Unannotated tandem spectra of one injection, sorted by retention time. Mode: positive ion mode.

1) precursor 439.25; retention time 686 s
325.98 <100.00>
323.88 <83.77>
210.55 <47.18>
228.81 <46.45>
431.34 <30.48>
295.88 <30.20>
424.52 <22.11>
420.56 <18.30>
363.75 <17.62>
325.38 <14.75>
323.15 <12.63>

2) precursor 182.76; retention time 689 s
154.65 <100.00>
182.73 <16.49>
126.63 <13.67>
164.75 <3.34>

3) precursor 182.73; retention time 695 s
154.66 <100.00>
182.68 <16.83>
126.59 <11.13>
164.73 <4.46>

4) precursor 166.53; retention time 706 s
134.56 <100.00>
119.84 <96.78>
104.68 <76.81>
148.64 <51.12>
152.33 <50.63>
166.90 <27.69>
165.01 <19.73>
56.80 <13.62>
132.63 <8.81>
122.86 <8.58>
153.76 <6.96>
120.67 <5.08>
138.80 <4.75>

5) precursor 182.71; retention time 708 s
154.63 <100.00>
126.65 <10.88>
182.70 <10.81>
164.71 <4.10>

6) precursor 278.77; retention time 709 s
204.47 <100.00>
148.81 <71.83>
264.48 <18.09>
261.02 <16.78>
278.52 <14.36>
232.36 <11.57>
166.52 <10.88>
219.86 <7.05>
260.33 <6.49>
164.74 <5.37>
243.10 <5.16>
207.09 <4.73>
279.14 <4.66>
202.58 <4.17>
144.78 <3.77>

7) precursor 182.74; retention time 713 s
154.64 <100.00>
182.74 <16.48>
126.66 <12.42>

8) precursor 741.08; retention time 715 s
741.14 <100.00>
511.96 <26.07>
724.00 <12.93>
483.89 <10.20>
479.05 <7.69>
494.22 <7.65>
592.86 <7.19>
497.01 <5.98>
229.80 <3.49>
726.45 <1.35>

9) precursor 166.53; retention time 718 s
119.88 <100.00>
151.11 <92.84>
134.75 <67.50>
152.41 <66.14>
148.56 <64.51>
104.69 <58.65>
130.96 <34.13>
133.62 <28.68>
122.71 <21.64>
166.74 <18.41>
120.96 <16.28>
138.82 <14.80>
136.97 <12.83>
96.80 <11.73>
106.89 <6.37>
124.88 <6.23>

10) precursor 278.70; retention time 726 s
204.67 <100.00>
148.83 <72.41>
204.03 <68.16>
278.91 <36.69>
166.57 <31.69>
86.71 <16.49>
228.50 <12.38>
277.01 <12.37>
252.68 <10.90>
202.89 <5.96>
263.49 <5.32>

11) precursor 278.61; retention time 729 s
166.68 <100.00>
278.64 <79.92>
270.76 <39.79>
204.50 <39.46>
148.84 <27.56>
219.96 <26.37>
116.43 <19.39>
233.42 <17.16>
246.42 <13.30>
255.50 <11.68>
242.70 <7.16>
273.91 <6.71>
201.01 <5.50>
165.80 <5.19>
196.68 <4.43>

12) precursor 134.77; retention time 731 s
88.66 <100.00>
72.57 <60.25>
120.61 <49.78>
116.75 <41.06>
115.87 <39.11>
119.51 <32.71>
134.85 <31.10>
101.68 <17.80>
92.82 <16.67>
42.58 <11.93>
102.81 <9.33>
104.38 <8.85>
106.72 <7.06>
105.90 <5.34>
124.52 <3.58>

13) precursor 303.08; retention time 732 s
270.55 <100.00>
288.50 <89.36>
266.30 <48.58>
262.83 <43.68>
302.81 <33.57>
267.02 <22.89>
152.45 <17.54>
280.83 <11.18>
245.55 <7.79>
278.01 <7.71>
284.71 <4.17>

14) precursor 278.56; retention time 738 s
204.45 <100.00>
166.73 <31.30>
148.73 <25.51>
222.84 <17.96>
202.89 <10.29>
234.55 <8.50>
264.15 <6.56>
246.73 <4.07>

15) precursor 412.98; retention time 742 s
413.02 <100.00>
347.87 <6.96>
279.86 <4.16>
251.08 <3.63>
388.32 <3.47>
301.77 <2.48>
248.61 <1.76>
300.98 <1.62>
201.88 <1.39>
373.49 <1.29>
305.84 <1.22>
351.94 <1.17>
326.23 <1.06>
337.01 <0.99>
367.83 <0.83>
394.13 <0.52>

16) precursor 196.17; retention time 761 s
163.51 <100.00>
181.36 <32.25>
179.74 <9.94>
178.70 <7.24>
150.96 <4.16>
119.80 <3.79>

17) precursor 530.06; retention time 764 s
530.00 <100.00>
375.95 <33.86>
267.75 <22.64>
398.87 <21.96>
511.78 <20.70>
485.49 <18.38>
441.65 <16.82>
443.14 <14.03>
266.60 <8.40>
301.90 <8.15>
228.91 <5.84>
382.80 <5.04>
359.08 <4.27>
285.71 <3.68>
379.14 <3.62>
427.56 <2.48>

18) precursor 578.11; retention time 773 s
560.91 <100.00>
466.18 <24.73>
493.85 <11.74>
578.39 <10.26>
308.80 <10.11>
366.70 <8.98>
492.32 <8.32>
396.77 <5.42>
476.48 <5.40>
518.74 <3.87>
454.94 <3.05>

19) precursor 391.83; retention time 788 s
148.86 <100.00>
278.58 <87.45>
260.34 <46.97>
166.67 <38.26>
259.15 <5.81>
112.63 <4.26>
279.67 <3.73>
149.79 <3.48>

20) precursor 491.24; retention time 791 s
378.70 <100.00>
334.30 <42.43>
395.65 <30.74>
462.40 <26.44>
266.55 <25.88>
467.76 <16.87>
476.30 <14.88>
359.77 <13.90>
228.96 <12.59>
397.89 <12.38>
368.46 <12.01>
419.79 <8.63>
407.68 <8.38>
366.58 <5.76>
284.51 <4.94>
379.54 <3.40>
420.80 <3.23>

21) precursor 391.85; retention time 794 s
278.61 <100.00>
148.88 <97.51>
166.63 <46.68>
260.40 <39.58>
259.49 <5.84>
277.81 <3.25>

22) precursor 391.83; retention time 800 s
148.87 <100.00>
278.62 <82.52>
166.63 <39.84>
260.29 <27.86>
258.83 <3.17>

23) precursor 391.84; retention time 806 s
148.81 <100.00>
278.63 <97.36>
166.60 <37.18>
260.32 <32.81>
149.71 <7.95>
112.50 <5.17>
279.68 <4.39>
258.92 <3.26>

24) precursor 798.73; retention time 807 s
744.05 <100.00>
781.18 <19.54>
682.48 <12.79>
625.48 <11.22>
693.11 <8.47>
784.66 <6.91>
686.37 <5.88>
788.58 <4.41>

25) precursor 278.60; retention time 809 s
204.43 <100.00>
250.45 <34.40>
166.50 <33.67>
148.80 <29.98>
278.45 <20.25>
260.69 <18.91>
261.82 <17.48>
222.67 <14.27>
236.56 <7.75>
264.02 <6.85>
246.66 <6.52>
217.86 <5.95>
235.83 <5.82>
85.66 <5.69>
164.81 <4.65>
182.72 <3.48>

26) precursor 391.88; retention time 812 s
278.61 <100.00>
148.88 <79.54>
166.63 <42.53>
260.29 <35.30>
149.73 <6.21>
279.67 <4.81>
112.67 <3.69>
259.00 <3.13>

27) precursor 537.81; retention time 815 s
481.86 <100.00>
371.84 <87.37>
464.69 <55.49>
442.25 <45.58>
519.24 <42.83>
474.78 <40.99>
504.94 <35.66>
341.15 <27.32>
517.86 <24.35>
492.91 <20.36>
538.09 <19.02>
269.63 <17.62>
453.76 <11.16>
401.81 <8.20>

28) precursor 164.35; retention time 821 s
132.64 <100.00>
150.27 <82.57>
120.60 <60.94>
164.45 <36.06>
133.54 <20.50>
145.82 <19.38>
79.41 <18.91>
119.59 <16.89>
102.69 <15.03>
131.30 <13.82>
117.50 <13.05>
118.83 <12.50>
136.92 <12.14>
130.62 <11.96>
146.64 <11.73>
76.62 <10.35>
88.64 <10.24>

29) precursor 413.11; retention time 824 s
413.03 <100.00>
352.12 <2.78>
362.45 <2.67>
306.62 <2.06>
300.83 <1.47>
364.49 <1.21>
265.10 <1.07>
396.57 <1.03>
398.83 <0.99>
301.95 <0.95>
366.68 <0.86>
395.83 <0.75>
351.38 <0.54>
356.26 <0.53>
365.82 <0.50>

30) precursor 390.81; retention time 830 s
148.86 <100.00>
278.63 <67.58>
166.62 <58.54>
260.32 <14.26>
112.37 <4.93>
277.74 <3.28>

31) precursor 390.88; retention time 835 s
148.86 <100.00>
278.62 <71.78>
166.59 <41.94>
260.31 <22.90>
112.46 <5.74>

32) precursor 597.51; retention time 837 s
475.65 <100.00>
226.41 <36.23>
560.17 <19.23>
214.02 <15.26>
526.19 <13.29>
398.34 <9.40>
439.90 <5.62>
503.01 <4.74>

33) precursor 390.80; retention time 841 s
148.85 <100.00>
278.62 <80.13>
166.63 <47.97>
260.45 <20.58>

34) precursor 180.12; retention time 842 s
162.68 <100.00>
134.97 <14.55>
120.85 <10.74>
104.67 <9.58>
166.74 <8.28>
162.04 <6.51>
124.48 <5.36>
180.34 <3.16>

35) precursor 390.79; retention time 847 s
148.84 <100.00>
278.64 <73.05>
166.61 <45.07>
260.43 <13.07>
112.53 <6.21>
278.02 <4.98>

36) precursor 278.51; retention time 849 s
204.57 <100.00>
261.92 <35.30>
166.61 <30.52>
259.99 <28.25>
250.72 <25.44>
269.22 <21.40>
272.29 <21.04>
220.57 <20.28>
245.30 <17.88>
242.88 <14.05>
148.81 <11.57>
236.72 <5.59>
144.37 <4.26>
222.72 <3.38>

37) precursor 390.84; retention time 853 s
148.85 <100.00>
278.60 <74.95>
166.66 <41.82>
260.52 <9.50>
259.86 <6.87>

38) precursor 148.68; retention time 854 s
116.55 <100.00>
148.80 <76.76>
134.50 <65.38>
129.63 <27.76>
102.41 <7.87>
133.68 <4.68>
105.06 <4.54>
146.99 <4.32>

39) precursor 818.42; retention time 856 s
535.37 <100.00>
818.17 <73.01>
771.15 <54.97>
812.62 <38.99>
779.66 <32.01>
798.97 <30.54>
692.83 <20.95>
784.84 <13.03>
809.54 <12.31>

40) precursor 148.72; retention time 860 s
116.60 <100.00>
148.82 <59.52>
134.46 <38.16>
115.99 <18.23>
147.07 <7.32>
129.75 <7.14>
72.72 <7.08>
133.79 <4.33>

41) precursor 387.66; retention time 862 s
343.72 <100.00>
342.70 <18.49>
286.99 <6.53>
341.99 <3.99>
328.90 <3.62>

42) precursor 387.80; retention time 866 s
343.69 <100.00>
342.72 <25.90>
341.57 <3.43>

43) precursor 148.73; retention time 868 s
116.54 <100.00>
148.74 <39.40>
134.38 <26.90>
130.54 <8.78>
119.86 <8.16>
120.75 <6.90>
129.73 <6.72>
104.57 <4.71>
146.40 <3.27>

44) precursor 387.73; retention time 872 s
343.72 <100.00>
342.72 <21.37>

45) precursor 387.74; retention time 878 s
343.70 <100.00>
342.73 <22.97>
341.70 <3.78>

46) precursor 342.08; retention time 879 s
341.69 <100.00>
335.81 <12.29>
259.33 <10.49>
165.82 <8.82>
296.71 <8.04>
306.26 <6.46>
182.98 <5.12>
297.84 <4.82>
258.03 <4.02>
183.63 <3.98>
223.89 <3.81>
181.43 <3.35>
326.68 <3.33>
240.69 <3.20>
308.96 <3.09>
336.96 <3.04>
194.77 <2.73>
334.68 <2.73>
324.72 <2.40>
163.42 <2.26>
281.72 <1.52>
229.14 <1.43>

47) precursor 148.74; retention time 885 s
116.53 <100.00>
134.53 <35.45>
148.82 <30.40>
129.74 <9.25>
120.85 <7.26>
130.87 <5.59>
104.77 <3.93>

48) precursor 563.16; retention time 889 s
186.44 <100.00>
563.11 <94.39>
450.48 <92.39>
553.68 <78.68>
544.41 <73.13>
543.74 <63.59>
474.95 <57.42>
312.77 <50.72>
548.43 <49.25>
462.99 <33.92>
216.82 <24.77>
551.06 <21.13>
343.85 <11.47>

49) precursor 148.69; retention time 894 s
116.46 <100.00>
148.84 <24.57>
134.39 <20.31>
130.58 <5.43>
84.49 <3.75>

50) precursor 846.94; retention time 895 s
837.80 <100.00>
846.82 <70.56>
777.55 <38.82>
298.45 <35.79>
354.75 <28.91>
606.08 <24.12>
806.94 <23.05>
299.66 <18.52>
712.47 <17.26>
827.93 <13.26>
694.82 <7.58>
441.43 <5.69>
368.75 <5.59>
742.57 <4.86>
455.09 <4.71>

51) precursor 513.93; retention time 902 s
513.89 <100.00>
497.29 <16.11>
473.73 <15.08>
486.21 <12.76>
452.62 <11.60>
242.88 <10.13>
506.56 <9.82>
467.72 <9.78>
380.75 <8.95>
341.38 <7.11>
382.89 <5.96>
326.53 <5.36>
385.55 <3.62>
503.71 <3.14>

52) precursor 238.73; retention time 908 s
162.76 <100.00>
205.93 <54.00>
219.79 <48.36>
206.83 <11.99>
220.92 <11.24>
238.85 <8.78>
116.74 <4.09>
104.83 <3.38>
231.13 <3.23>

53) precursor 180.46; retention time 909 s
162.68 <100.00>
165.71 <28.61>
180.82 <20.85>
95.89 <15.47>
163.49 <8.48>
104.69 <8.28>
106.85 <8.23>
136.76 <7.33>
147.84 <6.23>
122.72 <5.62>
115.26 <4.43>

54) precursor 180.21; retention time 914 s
162.78 <100.00>
151.59 <30.98>
180.02 <30.86>
152.70 <22.22>
164.90 <20.76>
165.74 <14.17>
172.66 <13.23>
147.38 <12.61>
104.59 <8.99>
138.78 <8.04>
115.22 <5.72>
106.39 <5.32>
149.68 <3.72>

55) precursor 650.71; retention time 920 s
350.85 <100.00>
391.74 <43.02>
335.91 <29.08>
618.75 <23.34>
621.25 <22.82>
631.82 <19.66>
461.67 <18.79>
506.03 <16.23>
495.91 <14.71>
407.79 <9.09>
604.52 <4.26>

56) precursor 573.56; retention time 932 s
573.52 <100.00>
545.83 <73.37>
555.19 <64.81>
278.35 <45.86>
530.92 <34.71>
538.07 <33.74>
501.88 <33.60>
568.85 <30.10>
313.00 <26.90>
472.06 <23.04>
493.86 <21.36>
550.40 <20.86>
528.36 <20.39>
548.95 <20.30>
542.06 <18.55>
367.28 <17.97>
262.95 <16.23>
427.06 <15.16>
506.82 <12.14>
479.32 <11.76>
531.67 <11.62>
571.13 <10.22>

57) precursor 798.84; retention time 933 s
785.45 <100.00>
498.96 <89.94>
639.78 <70.79>
654.77 <62.87>
515.93 <61.12>
471.79 <57.36>
768.08 <14.47>

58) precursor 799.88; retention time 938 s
715.83 <100.00>
799.98 <98.90>
777.96 <83.02>
738.77 <66.18>
758.11 <44.62>
782.38 <37.66>
755.86 <32.70>
772.30 <24.73>
609.53 <24.41>
327.67 <21.12>
709.65 <21.07>
786.80 <20.64>
731.67 <16.72>
735.00 <10.59>
687.10 <10.08>
612.23 <7.11>

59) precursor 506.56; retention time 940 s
490.41 <100.00>
489.13 <93.79>
447.11 <82.85>
438.49 <50.45>
482.92 <49.46>
392.83 <38.68>
474.95 <36.34>
311.17 <35.19>
411.03 <32.79>
365.89 <31.44>
330.77 <28.31>
474.00 <25.47>
443.24 <20.90>
383.75 <19.31>
349.56 <13.90>
448.41 <12.00>
506.95 <11.44>
445.81 <11.28>
350.64 <11.12>
492.68 <10.76>
394.78 <9.56>

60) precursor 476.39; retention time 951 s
352.41 <100.00>
353.15 <97.03>
334.48 <87.73>
476.48 <83.71>
379.88 <77.31>
362.62 <71.90>
363.69 <69.06>
381.66 <64.41>
380.77 <62.30>
367.39 <50.40>
336.32 <49.04>
447.82 <36.81>
395.29 <36.48>
463.30 <35.98>
401.59 <33.34>
319.11 <32.50>
398.06 <30.87>
354.49 <29.70>
348.36 <28.33>
382.39 <26.91>
450.66 <26.76>
433.24 <22.46>

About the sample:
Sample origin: Pseudomonas aeruginosa
Instrument: LCQ Advantage
Preparation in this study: Culture extracts fractionated into seven fractions (A-G), each run in triplicate; LC-MS/MS on an LCQ Advantage ion trap.
Strain: PA14
Treatment: untreated
Project: Biofilm inhibitor taurolithocholic acid alters colony morphology, specialized metabolism, and virulence of Pseudomonas aeruginosa
MassIVE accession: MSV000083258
